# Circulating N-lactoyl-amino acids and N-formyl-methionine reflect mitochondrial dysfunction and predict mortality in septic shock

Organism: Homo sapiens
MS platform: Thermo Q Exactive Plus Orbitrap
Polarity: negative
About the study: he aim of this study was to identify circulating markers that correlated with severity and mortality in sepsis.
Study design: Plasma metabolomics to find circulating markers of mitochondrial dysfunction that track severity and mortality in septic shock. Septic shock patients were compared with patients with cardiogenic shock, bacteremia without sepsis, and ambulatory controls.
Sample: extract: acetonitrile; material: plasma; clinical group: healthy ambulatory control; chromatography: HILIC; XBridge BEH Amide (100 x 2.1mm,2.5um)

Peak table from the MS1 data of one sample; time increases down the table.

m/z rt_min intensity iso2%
268.930 2.11 1.4e5 -
250.766 2.11 1.4e5 -
220.767 2.11 1.3e5 -
471.211 2.11 1.3e5 -
298.686 2.11 1.2e5 -
473.209 2.11 1.2e5 -
296.688 2.11 1.1e5 -
243.765 2.11 1.0e5 -
220.894 2.11 9.4e4 -
198.799 2.11 9.3e4 -
216.898 2.11 8.2e4 -
224.963 2.11 7.9e4 -
299.685 2.11 6.8e4 -
405.265 2.11 6.7e4 -
300.683 2.11 5.7e4 -
294.690 2.11 5.5e4 -
245.763 2.11 5.1e4 -
479.148 2.11 5.1e4 -
425.082 2.11 4.3e4 -
415.055 2.11 4.3e4 -
196.801 2.11 4.2e4 -
233.932 2.11 3.9e4 -
427.080 2.11 3.6e4 -
444.052 2.11 3.5e4 -
266.918 2.11 3.5e4 -
174.907 2.11 3.5e4 -
118.911 2.11 3.2e4 -
574.252 2.13 7.4e5 107
180.827 2.13 5.2e5 -
160.843 2.13 5.1e5 -
513.076 2.13 3.9e5 100
598.252 2.13 3.8e5 90
337.004 2.13 3.0e5 96
158.845 2.13 2.7e5 -
162.841 2.13 2.6e5 -
604.281 2.13 1.8e5 -
80.914 2.13 1.7e5 -
218.896 2.13 1.5e5 -
177.870 2.13 1.4e5 -
228.954 2.13 1.4e5 -
